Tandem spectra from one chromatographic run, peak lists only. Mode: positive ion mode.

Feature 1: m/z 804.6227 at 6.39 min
804.6108 (999) 746.5694 (505) 184.0738 (130) 649.5211 (80) 761.4520 (31) 663.5280 (15)

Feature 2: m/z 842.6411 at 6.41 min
784.5861 (999) 842.6412 (197) 184.0728 (108)

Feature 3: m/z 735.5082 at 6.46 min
184.0724 (999) 185.0750 (387) 733.2288 (171) 124.9996 (103) 184.9611 (69) 497.3431 (62) 86.0975 (44) 496.3394 (42) 479.3308 (39) 184.8557 (36)

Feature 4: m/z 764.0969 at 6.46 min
579.5384 (999) 623.4990 (757) 735.5695 (175) 721.4947 (132) 625.5316 (66) 164.0104 (53) 735.5935 (46) 601.5173 (42) 185.0792 (36) 340.2990 (35)

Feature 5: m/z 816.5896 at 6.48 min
675.5350 (999) 631.5599 (128)

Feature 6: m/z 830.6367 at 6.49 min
830.6263 (999) 772.5903 (560) 184.0719 (204) 743.5297 (117) 602.5134 (107) 771.4769 (68) 647.5043 (61) 734.5825 (37) 601.5264 (33) 602.5420 (29) 124.9941 (19) 339.2791 (17) 647.4750 (17)

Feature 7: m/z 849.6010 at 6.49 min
625.5139 (999) 849.6083 (513) 734.5684 (403) 748.5257 (79) 184.0734 (78) 339.2878 (68)

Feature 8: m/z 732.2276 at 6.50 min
184.0734 (999) 185.0761 (142) 714.6014 (35)

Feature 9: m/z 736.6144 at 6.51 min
184.0727 (999) 185.0757 (579) 186.0773 (327) 734.2258 (114) 124.9995 (66)

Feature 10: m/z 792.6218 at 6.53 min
651.5349 (999) 734.5712 (213) 184.0733 (80)

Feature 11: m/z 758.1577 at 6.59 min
184.0718 (999) 185.0748 (54)

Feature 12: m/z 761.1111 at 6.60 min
184.0729 (999) 185.0753 (133) 125.0000 (104) 86.0975 (47) 758.1603 (41) 759.1573 (38)

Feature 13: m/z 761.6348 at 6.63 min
184.0721 (999) 185.0745 (425) 759.1595 (260) 124.9995 (115) 184.8564 (80) 184.9614 (60) 86.0973 (50) 497.3428 (38) 523.3594 (37) 578.5216 (36)

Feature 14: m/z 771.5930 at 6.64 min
760.5856 (999) 630.5433 (441) 184.0735 (167) 723.4923 (130) 628.5397 (107) 629.5373 (104) 599.4994 (101) 761.5790 (47)

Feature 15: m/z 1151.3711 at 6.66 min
782.5662 (999) 760.5867 (856) 1151.3680 (277) 723.5033 (119) 761.5759 (111) 783.5572 (76) 599.5033 (59) 808.5870 (56) 184.0751 (49) 786.6080 (46) 761.6161 (36) 748.6099 (31)

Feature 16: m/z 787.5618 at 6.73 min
184.0732 (999) 185.0754 (399) 785.0947 (286) 125.0002 (112) 523.3606 (75) 184.8573 (75) 184.9633 (60) 522.3568 (53) 86.0979 (49) 505.3501 (42) 604.5386 (39) 504.3453 (30)

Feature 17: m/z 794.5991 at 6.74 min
653.5429 (999) 652.5373 (150) 786.6033 (84) 651.5369 (80)

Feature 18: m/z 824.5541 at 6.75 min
765.4823 (999) 184.0728 (955) 162.9534 (63) 821.9694 (45)

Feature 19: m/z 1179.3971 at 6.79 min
786.6058 (999) 1179.4003 (167) 787.5963 (146) 762.5934 (63) 184.0673 (63) 784.5369 (56) 809.5925 (52) 808.5768 (41) 811.6071 (34) 760.6128 (33) 810.5767 (33) 783.5687 (32)

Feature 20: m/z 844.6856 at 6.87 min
786.6003 (999) 703.5616 (115) 184.0730 (105)

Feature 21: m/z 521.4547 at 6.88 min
521.4569 (999) 265.2697 (149) 264.2711 (115) 503.4966 (35) 491.5023 (26) 283.2796 (25) 236.2355 (19) 253.2759 (17) 282.2769 (15) 109.1037 (15) 236.2471 (12) 237.2262 (10) 285.2416 (8) 237.2431 (8) 135.1180 (7) 123.1183 (6) 183.1758 (6) 254.2434 (6)

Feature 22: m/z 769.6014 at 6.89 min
628.5373 (999) 627.5357 (168) 342.3095 (81) 341.3060 (81) 339.2900 (38) 340.2933 (36)

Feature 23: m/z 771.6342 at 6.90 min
630.5455 (999) 628.5377 (265) 629.5416 (202) 184.0734 (116) 342.3101 (41) 343.3102 (34) 341.3026 (32)

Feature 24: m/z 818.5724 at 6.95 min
818.5800 (999) 677.5498 (928) 760.5847 (122) 184.0730 (70) 633.5809 (42)

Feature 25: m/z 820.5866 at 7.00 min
820.5954 (999) 679.5667 (902) 762.5983 (104) 184.0729 (51)

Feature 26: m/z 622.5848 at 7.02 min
622.5774 (999) 59.0610 (92) 605.4843 (49) 605.5087 (49) 566.2567 (47) 509.1870 (45) 279.1230 (33) 262.2453 (32) 510.2753 (22)

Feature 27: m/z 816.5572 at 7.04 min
816.5585 (999) 631.5663 (212) 675.5283 (106) 773.5045 (60) 654.6083 (40) 757.5162 (26) 184.0735 (23) 758.5749 (22) 653.5465 (19) 636.5995 (19) 164.0092 (11) 758.5493 (11) 757.5541 (9) 185.0752 (9) 186.0777 (7) 630.5654 (6)

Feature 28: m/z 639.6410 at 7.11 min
639.6367 (999) 88.1134 (311) 534.5269 (234) 622.4185 (142) 264.2690 (120) 622.3040 (75) 510.1850 (64) 621.5942 (62) 552.5203 (40) 552.5458 (33) 622.3371 (27) 524.4860 (24) 566.3319 (22) 510.2928 (20) 281.0090 (19) 566.3608 (18) 604.5471 (17) 566.2333 (17)

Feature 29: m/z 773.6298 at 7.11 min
632.5615 (999) 630.5565 (213) 631.5583 (190) 184.0728 (104) 762.6029 (62)

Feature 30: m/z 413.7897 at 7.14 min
295.1944 (999) 321.2067 (581) 413.7861 (558) 349.2370 (310) 350.2411 (205) 323.2145 (138) 349.2507 (138) 86.0983 (92) 125.0127 (55) 166.0780 (42) 163.0128 (42)

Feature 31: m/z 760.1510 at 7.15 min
184.0733 (999) 619.5579 (137) 618.5557 (70) 185.0763 (67)

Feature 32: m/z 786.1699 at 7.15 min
184.0736 (999) 185.0766 (69)

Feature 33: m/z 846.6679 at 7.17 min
788.6171 (999) 846.6707 (190) 184.0732 (104)

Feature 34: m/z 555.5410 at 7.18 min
537.5325 (999) 555.5419 (276) 265.2722 (219) 266.2779 (185) 264.2727 (148) 507.5327 (67) 267.2736 (59) 254.2773 (49) 253.2695 (47) 535.5272 (41) 535.5553 (34)

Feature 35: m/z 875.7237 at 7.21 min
788.6159 (999) 817.6394 (328) 184.0735 (114) 816.6326 (49)

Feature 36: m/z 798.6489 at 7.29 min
657.5726 (999) 656.5684 (147) 655.5671 (77) 780.6374 (76) 618.5813 (30)

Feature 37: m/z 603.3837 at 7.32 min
543.4524 (999) 59.0678 (988) 279.1171 (795) 335.1748 (785) 415.1575 (582) 95.0890 (418) 603.3901 (351) 446.3367 (302)

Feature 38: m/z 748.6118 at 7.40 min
607.5586 (999) 606.5534 (161) 184.0730 (153) 605.5459 (113)

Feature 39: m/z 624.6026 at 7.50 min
624.6067 (999) 353.2692 (914) 547.4685 (377) 325.2371 (200) 381.3030 (176) 59.0617 (124) 589.4991 (83) 327.2532 (51) 237.2214 (45) 548.5531 (42) 606.5895 (35) 575.4990 (33) 551.3372 (30) 607.3795 (29) 219.2148 (28)

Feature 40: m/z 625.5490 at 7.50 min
625.5434 (999) 59.0624 (154) 354.2719 (107) 353.2697 (87) 548.4750 (70) 608.5040 (20) 326.2439 (13) 382.2981 (13) 380.2832 (13) 477.3847 (11) 325.2376 (10) 608.3951 (9) 327.2515 (9) 237.2183 (9) 379.2806 (9) 549.5402 (9) 547.4854 (8) 238.2262 (8)

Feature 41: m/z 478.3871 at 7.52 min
88.1130 (999) 478.3894 (866) 396.4179 (102)

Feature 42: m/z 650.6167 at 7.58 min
650.6235 (999) 632.6382 (321) 353.2735 (172) 573.4966 (115) 632.5764 (104) 379.2971 (100) 633.4908 (87) 59.0647 (76) 264.2593 (67) 379.2779 (67) 592.5557 (50) 353.2506 (26) 339.2892 (25) 265.2457 (22) 264.2765 (22)

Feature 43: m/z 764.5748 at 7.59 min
764.5721 (999) 663.4515 (207) 102.1282 (148) 607.3915 (58) 551.3306 (37) 495.2685 (24) 579.5294 (16) 101.1078 (9)

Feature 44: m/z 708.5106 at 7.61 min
708.5057 (999) 663.4544 (554) 607.3948 (264) 551.3288 (182) 495.2667 (123) 439.2049 (26)

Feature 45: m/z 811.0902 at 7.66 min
751.5950 (999) 627.5901 (825) 752.5958 (382) 751.5511 (265) 184.0744 (261) 669.6005 (110) 626.5183 (87) 775.6409 (86) 626.5817 (78) 626.6174 (78) 605.6337 (76) 787.6428 (65) 786.5815 (65) 750.5926 (64) 670.5947 (60) 628.6109 (58) 626.5940 (58) 752.5331 (42)

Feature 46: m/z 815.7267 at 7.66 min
184.0731 (999) 185.0762 (413) 186.0776 (151) 797.6804 (115) 813.0829 (56) 125.0001 (34)

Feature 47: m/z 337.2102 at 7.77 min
59.0634 (999) 337.2131 (678) 279.0950 (58)

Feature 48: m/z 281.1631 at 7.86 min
151.0285 (999) 150.0262 (791) 149.0232 (555) 281.1639 (203) 207.0889 (198) 206.0884 (76) 205.0845 (42) 122.0325 (40) 123.0318 (32)

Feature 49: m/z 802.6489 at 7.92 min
184.0735 (999) 661.6069 (472) 185.0762 (160) 640.6220 (80) 660.6008 (67) 784.6792 (53) 622.6147 (51) 659.6055 (39) 800.1276 (33)

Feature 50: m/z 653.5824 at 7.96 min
653.5729 (999) 576.5064 (163) 59.0629 (160) 354.2719 (157) 353.2690 (129) 382.3043 (120) 381.3002 (91) 635.6154 (22) 636.5253 (16) 575.4969 (11) 265.2580 (9) 237.2229 (7) 238.2267 (6)

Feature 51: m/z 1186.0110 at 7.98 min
617.5117 (999) 1186.0215 (460) 591.4930 (353)

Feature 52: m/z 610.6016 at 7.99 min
575.5012 (999) 339.2864 (492) 311.2543 (283) 610.6075 (230) 313.2696 (136) 355.0620 (81) 592.5945 (75) 355.0811 (50) 593.5305 (48) 593.5123 (43) 337.2815 (36) 267.0077 (36) 121.1031 (34) 356.0662 (33) 577.5162 (32)

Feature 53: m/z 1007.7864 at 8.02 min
1007.7867 (999) 617.5134 (979) 413.2655 (688) 617.5698 (74) 989.7903 (71) 616.5681 (49) 920.7097 (38) 990.7401 (37) 666.6633 (35) 268.2638 (33) 990.7968 (32) 648.6348 (30)

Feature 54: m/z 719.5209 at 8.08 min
659.4929 (999) 321.2098 (738) 377.2353 (103) 578.5254 (84) 604.5408 (52) 599.4664 (30)

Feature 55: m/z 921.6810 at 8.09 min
643.5262 (999) 301.1400 (103)

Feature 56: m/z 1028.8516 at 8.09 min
603.5334 (999) 638.5679 (813) 391.2828 (764) 1028.8407 (283) 339.2889 (171) 149.0222 (91) 621.5408 (75) 279.1601 (56) 649.5236 (40) 408.3026 (32) 167.0326 (30)

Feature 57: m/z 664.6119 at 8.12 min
629.5504 (999) 365.3061 (575) 339.2902 (574) 647.5583 (385) 608.3931 (231) 552.3317 (179) 496.2694 (166) 342.3082 (146) 341.3044 (96) 343.3114 (83) 495.2685 (54) 551.3312 (43) 367.3237 (40) 440.2062 (39) 646.6135 (32)

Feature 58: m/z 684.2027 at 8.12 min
684.2038 (999) 429.0904 (247) 341.0190 (149) 355.0707 (101) 221.0831 (44) 400.9882 (27) 281.0539 (27) 266.9974 (21) 207.0325 (21) 295.1044 (13) 324.9882 (10) 147.0677 (10) 563.0814 (8)

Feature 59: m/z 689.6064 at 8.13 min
672.5628 (999) 368.3235 (535) 654.5538 (448) 367.3206 (426) 366.3067 (170) 365.3074 (161) 342.3079 (113) 341.3042 (107) 362.2762 (92) 287.2382 (87) 361.2726 (85) 288.2431 (78) 388.2938 (74) 269.2278 (53) 364.2931 (52) 387.2855 (51) 313.2565 (45) 203.1807 (41)

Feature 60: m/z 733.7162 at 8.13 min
733.7177 (999) 184.0730 (275) 88.1139 (192) 628.5942 (179) 314.2766 (78) 313.2784 (77) 646.6191 (64) 592.5707 (61) 420.3281 (52) 421.3269 (48) 185.0749 (37) 731.2934 (24) 262.2479 (23) 715.6024 (23) 610.5906 (21) 674.4409 (17) 603.5474 (16) 124.9960 (15)

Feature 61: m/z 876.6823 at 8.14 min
876.6783 (999) 577.5184 (174) 735.6294 (125) 603.5385 (78) 818.6717 (75) 184.0726 (55) 817.6107 (16) 846.6728 (7) 817.5798 (7) 838.6934 (7) 859.6150 (7) 575.5064 (7) 859.6533 (6) 605.5553 (5)

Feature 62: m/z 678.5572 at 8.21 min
381.3020 (999) 601.5231 (532) 379.2866 (433) 661.4597 (244) 661.5726 (190) 353.2705 (185) 263.2404 (100) 407.3143 (98) 660.6288 (95) 643.5626 (87) 661.5275 (86) 355.2845 (80) 59.0638 (63) 580.5273 (49) 355.3133 (48) 580.5424 (44) 291.2271 (42) 643.5264 (42)

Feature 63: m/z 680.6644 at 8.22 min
663.4553 (999) 607.3916 (307) 551.3288 (207) 680.6674 (186) 495.2660 (172) 439.2029 (35)

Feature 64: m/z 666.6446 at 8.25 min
631.5566 (999) 648.6229 (218) 649.5645 (197) 340.2927 (139) 341.2971 (126) 367.2985 (88) 339.2893 (82) 342.3092 (65) 365.2998 (65) 366.3084 (64) 364.2921 (53) 343.3105 (38) 630.5544 (35)

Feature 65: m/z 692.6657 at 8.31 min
692.6623 (999) 414.2688 (966) 657.5688 (689) 675.5835 (663) 413.2683 (614) 577.5207 (382) 340.2941 (280) 301.1404 (274) 392.3251 (208) 302.1449 (199) 393.3300 (198) 339.2906 (194) 341.2877 (134) 391.3218 (114) 59.0621 (94) 616.5908 (78) 656.5717 (70) 319.2908 (49)

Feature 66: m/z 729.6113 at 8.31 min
644.5230 (999) 712.4598 (610) 671.6071 (461) 667.5374 (394) 669.5561 (296) 59.0623 (212) 694.4829 (201) 678.3972 (198) 669.4567 (197) 669.5153 (197) 470.3447 (165) 381.2980 (99) 727.2808 (68) 671.5401 (66) 669.5307 (66) 664.4085 (65) 561.2177 (60)

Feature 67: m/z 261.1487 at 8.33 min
98.9758 (999) 99.9763 (551) 139.9992 (398) 201.0659 (311) 158.9938 (237) 141.0038 (224) 159.0355 (212) 159.0240 (158) 160.0366 (119) 59.0606 (72) 219.1200 (46) 202.1420 (45) 159.9991 (40)

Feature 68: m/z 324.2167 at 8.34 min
324.2197 (999) 279.1556 (537) 149.0215 (490) 205.0851 (271) 223.1052 (91) 289.1468 (64) 282.1821 (55) 282.1411 (47) 139.0160 (33) 307.2515 (33) 289.1840 (32) 239.1307 (29) 204.0136 (27) 182.0802 (25) 307.2639 (25) 88.1051 (20) 181.0656 (19) 149.0457 (17)

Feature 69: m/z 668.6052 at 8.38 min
668.6119 (999) 650.6379 (138) 343.3131 (88) 344.3142 (67) 633.5662 (56) 342.3095 (49) 651.5650 (41) 651.5941 (29) 345.3151 (23) 365.2985 (20) 291.2641 (19) 290.2585 (15) 292.2633 (14) 366.2994 (13) 341.3108 (13) 632.5535 (10) 650.5709 (10) 289.2525 (9)

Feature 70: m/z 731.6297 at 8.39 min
731.6207 (999) 646.5550 (96) 630.6165 (92) 59.0625 (63) 654.5496 (29) 184.0709 (28) 69.0480 (24) 695.5421 (22) 671.4719 (22) 714.5729 (20) 671.5664 (20) 646.5339 (19) 133.9832 (17) 432.3145 (16) 713.5613 (15) 383.2805 (15) 382.3167 (15) 671.5455 (15)

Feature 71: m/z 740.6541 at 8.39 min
467.3739 (999) 551.5065 (488) 599.5059 (210) 439.3401 (115) 723.5923 (82) 680.5325 (71) 705.5861 (65) 367.3191 (58) 723.4091 (49) 339.2813 (45) 453.3471 (44) 495.4130 (34) 565.5001 (34) 680.4868 (34) 723.6249 (31)

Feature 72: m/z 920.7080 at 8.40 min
920.7128 (999) 642.6064 (79) 835.6917 (61) 903.7702 (47) 621.5310 (44) 619.5307 (39) 184.0702 (37) 280.1613 (37) 641.5756 (34) 641.6081 (29) 885.7512 (26) 605.5428 (26) 860.5362 (26) 577.5258 (25) 314.2787 (25) 604.5445 (22) 903.5750 (21) 884.7727 (21)

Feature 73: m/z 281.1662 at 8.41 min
151.0279 (999) 150.0253 (757) 149.0230 (574) 281.1654 (236) 207.0910 (165) 206.0888 (70) 122.0310 (45) 205.0872 (43) 121.0273 (31)

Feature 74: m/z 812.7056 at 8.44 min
794.6885 (999) 627.5364 (775) 752.6102 (628) 632.6313 (529) 184.0734 (383) 264.2673 (270) 534.5222 (181) 632.6543 (127) 670.6049 (127) 614.6096 (118) 671.6453 (109) 708.5522 (108) 646.5436 (94) 671.4932 (89) 511.3891 (72) 752.5634 (70) 650.6180 (67) 511.4028 (66)

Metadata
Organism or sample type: Homo sapiens
Run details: genotype: PNPLA3 I148M variant overexpression; dose: 200 µM oleate for 24 h; material: HuH-7_Lok liver cell line cells; strain: HuH-7_Lok; treatment: BSA-oleate; medium: delipidated serum DMEM
Title: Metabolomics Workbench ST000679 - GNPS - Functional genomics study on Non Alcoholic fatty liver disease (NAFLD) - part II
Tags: Metabolomics Workbench, ST000679, MS analysis
